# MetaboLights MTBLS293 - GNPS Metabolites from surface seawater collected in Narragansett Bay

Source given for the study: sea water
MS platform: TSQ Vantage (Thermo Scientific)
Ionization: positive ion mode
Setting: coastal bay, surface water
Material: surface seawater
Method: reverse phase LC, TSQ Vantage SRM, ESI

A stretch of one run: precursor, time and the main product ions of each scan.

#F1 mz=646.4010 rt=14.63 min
<pre>
- (629.197 | 489)
- (611.192 | 999)
- (523.086 | 85)
- (479.219 | 81)
- (435.319 | 60)
- (391.321 | 69)
- (347.198 | 68)
- (303.173 | 127)
- (259.196 | 94)
- (215.021 | 162)
</pre>

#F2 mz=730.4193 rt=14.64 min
<pre>
- (713.105 | 537)
- (695.362 | 999)
- (694.840 | 51)
- (676.960 | 44)
- (651.370 | 77)
- (607.335 | 57)
- (563.315 | 55)
- (475.110 | 56)
- (303.224 | 65)
- (215.100 | 111)
</pre>

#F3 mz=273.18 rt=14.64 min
<pre>
- (255.136 | 999)
- (237.108 | 296)
- (227.141 | 215)
- (213.186 | 174)
- (211.119 | 86)
- (185.001 | 138)
- (173.087 | 79)
- (171.197 | 111)
- (159.200 | 110)
- (145.045 | 98)
</pre>

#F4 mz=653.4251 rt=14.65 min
<pre>
- (635.348 | 366)
- (626.797 | 482)
- (617.887 | 387)
- (617.285 | 258)
- (580.630 | 359)
- (561.280 | 258)
- (546.482 | 216)
- (465.411 | 392)
- (337.195 | 999)
- (274.961 | 199)
</pre>

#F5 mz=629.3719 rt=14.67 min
<pre>
- (611.249 | 999)
- (567.328 | 102)
- (523.121 | 95)
- (479.319 | 92)
- (435.202 | 76)
- (391.275 | 82)
- (347.192 | 62)
- (214.993 | 110)
</pre>

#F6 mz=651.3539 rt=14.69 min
<pre>
- (651.350 | 999)
- (638.949 | 30)
- (633.145 | 23)
- (619.239 | 25)
- (500.934 | 22)
- (481.524 | 17)
- (464.452 | 9)
- (463.266 | 215)
- (419.223 | 23)
- (413.360 | 18)
</pre>

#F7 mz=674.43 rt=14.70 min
<pre>
- (656.097 | 198)
- (629.010 | 212)
- (611.299 | 999)
- (523.310 | 180)
- (479.216 | 156)
- (435.198 | 288)
- (390.871 | 138)
- (347.204 | 265)
- (303.249 | 411)
- (215.027 | 524)
</pre>

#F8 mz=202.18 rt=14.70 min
<pre>
- (193.133 | 190)
- (184.975 | 706)
- (184.049 | 844)
- (181.950 | 146)
- (173.928 | 189)
- (160.872 | 999)
- (156.972 | 144)
- (142.080 | 724)
- (113.848 | 100)
- (113.065 | 147)
</pre>

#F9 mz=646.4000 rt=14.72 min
<pre>
- (630.165 | 557)
- (629.106 | 216)
- (612.223 | 999)
- (611.700 | 101)
- (611.135 | 250)
- (524.144 | 74)
- (347.215 | 67)
- (303.111 | 69)
- (216.101 | 80)
- (215.050 | 184)
</pre>

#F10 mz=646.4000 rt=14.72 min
<pre>
- (631.175 | 533)
- (630.150 | 457)
- (613.235 | 999)
- (612.157 | 572)
- (481.279 | 92)
- (305.028 | 89)
- (259.070 | 75)
- (217.168 | 75)
- (216.052 | 116)
- (215.125 | 166)
</pre>

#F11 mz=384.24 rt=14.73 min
<pre>
- (375.262 | 111)
- (366.210 | 301)
- (349.397 | 129)
- (348.787 | 71)
- (348.098 | 99)
- (339.046 | 109)
- (331.145 | 100)
- (320.903 | 999)
- (260.871 | 115)
- (177.126 | 149)
</pre>

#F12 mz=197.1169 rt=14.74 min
<pre>
- (179.016 | 999)
- (176.052 | 51)
- (160.957 | 145)
- (135.032 | 619)
- (107.013 | 43)
</pre>

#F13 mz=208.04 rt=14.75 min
<pre>
- (190.047 | 460)
- (189.186 | 104)
- (187.121 | 279)
- (184.993 | 154)
- (166.950 | 999)
- (162.211 | 185)
- (152.037 | 235)
- (151.037 | 113)
- (149.118 | 265)
- (124.101 | 100)
</pre>

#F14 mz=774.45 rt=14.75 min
<pre>
- (757.242 | 736)
- (739.166 | 999)
- (695.063 | 122)
- (651.310 | 209)
- (519.482 | 72)
- (479.135 | 43)
- (471.336 | 42)
- (347.065 | 103)
- (303.361 | 103)
</pre>

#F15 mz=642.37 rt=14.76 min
<pre>
- (625.107 | 999)
- (607.734 | 110)
- (607.171 | 584)
- (546.131 | 45)
- (343.289 | 119)
- (215.144 | 105)
</pre>

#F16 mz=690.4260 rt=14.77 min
<pre>
- (673.179 | 719)
- (655.236 | 999)
- (567.286 | 148)
- (523.243 | 113)
- (479.082 | 171)
- (435.210 | 129)
- (391.264 | 147)
- (347.200 | 181)
- (303.284 | 191)
- (215.077 | 239)
</pre>

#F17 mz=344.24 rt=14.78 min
<pre>
- (327.033 | 93)
- (326.228 | 146)
- (309.088 | 875)
- (291.182 | 999)
- (273.180 | 579)
- (251.036 | 185)
- (233.142 | 101)
- (210.865 | 900)
- (193.085 | 150)
- (170.883 | 393)
</pre>

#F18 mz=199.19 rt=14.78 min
<pre>
- (181.031 | 819)
- (179.141 | 76)
- (170.911 | 86)
- (166.967 | 85)
- (157.901 | 999)
- (137.102 | 78)
- (134.994 | 129)
- (97.954 | 91)
- (97.028 | 76)
- (82.947 | 94)
</pre>

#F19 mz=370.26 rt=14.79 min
<pre>
- (353.128 | 185)
- (352.059 | 799)
- (351.320 | 281)
- (335.010 | 270)
- (332.322 | 187)
- (327.853 | 374)
- (325.100 | 178)
- (316.997 | 773)
- (307.062 | 235)
- (299.237 | 999)
</pre>

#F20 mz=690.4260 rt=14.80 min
<pre>
- (674.259 | 210)
- (673.200 | 764)
- (656.273 | 324)
- (655.694 | 135)
- (655.194 | 999)
- (567.257 | 126)
- (391.203 | 126)
- (347.193 | 133)
- (303.154 | 163)
- (215.087 | 265)
</pre>

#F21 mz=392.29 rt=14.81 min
<pre>
- (374.159 | 192)
- (356.066 | 119)
- (347.064 | 139)
- (279.936 | 344)
- (278.874 | 199)
- (260.866 | 113)
- (167.997 | 109)
- (166.947 | 203)
- (149.899 | 607)
- (148.947 | 999)
</pre>

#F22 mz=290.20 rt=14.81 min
<pre>
- (272.938 | 408)
- (272.065 | 999)
- (254.053 | 390)
- (248.956 | 844)
- (245.160 | 815)
- (230.243 | 247)
- (226.922 | 465)
- (192.165 | 210)
- (173.896 | 199)
- (152.065 | 157)
</pre>

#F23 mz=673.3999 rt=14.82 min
<pre>
- (655.295 | 999)
- (654.683 | 170)
- (611.474 | 70)
- (567.409 | 173)
- (523.264 | 103)
- (479.292 | 93)
- (391.271 | 195)
- (347.179 | 102)
- (259.212 | 105)
- (215.238 | 153)
</pre>

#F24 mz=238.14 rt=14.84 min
<pre>
- (229.089 | 378)
- (220.963 | 490)
- (220.047 | 757)
- (202.203 | 501)
- (197.086 | 414)
- (193.123 | 999)
- (182.110 | 454)
- (181.169 | 869)
- (160.182 | 578)
- (151.991 | 334)
</pre>

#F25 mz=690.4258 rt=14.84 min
<pre>
- (675.436 | 80)
- (674.137 | 774)
- (657.304 | 315)
- (656.163 | 999)
- (568.155 | 110)
- (480.203 | 86)
- (436.276 | 78)
- (392.220 | 101)
- (216.127 | 74)
- (215.123 | 133)
</pre>

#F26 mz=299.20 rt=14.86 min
<pre>
- (281.115 | 999)
- (263.160 | 483)
- (253.299 | 185)
- (239.187 | 342)
- (225.180 | 102)
- (221.107 | 137)
- (198.999 | 118)
- (197.039 | 173)
- (185.074 | 167)
- (171.114 | 127)
</pre>

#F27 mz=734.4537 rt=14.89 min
<pre>
- (717.159 | 427)
- (699.217 | 999)
- (611.292 | 112)
- (523.300 | 96)
- (479.155 | 165)
- (391.235 | 99)
- (347.227 | 237)
- (303.280 | 222)
- (259.150 | 148)
- (215.176 | 151)
</pre>

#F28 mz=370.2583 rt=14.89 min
<pre>
- (354.295 | 152)
- (352.955 | 353)
- (335.120 | 231)
- (317.773 | 271)
- (300.145 | 499)
- (265.202 | 114)
- (259.055 | 999)
- (240.921 | 214)
- (146.960 | 412)
- (128.927 | 422)
</pre>

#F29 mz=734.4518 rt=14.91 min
<pre>
- (718.352 | 361)
- (717.823 | 201)
- (700.229 | 999)
- (436.316 | 143)
- (348.231 | 101)
- (347.146 | 103)
- (304.204 | 104)
- (303.154 | 167)
- (260.327 | 90)
- (215.093 | 125)
</pre>

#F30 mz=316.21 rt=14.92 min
<pre>
- (299.234 | 60)
- (298.139 | 447)
- (271.080 | 999)
- (270.082 | 98)
- (260.042 | 76)
- (253.022 | 490)
- (252.170 | 181)
- (242.219 | 64)
- (235.168 | 109)
- (226.027 | 63)
</pre>
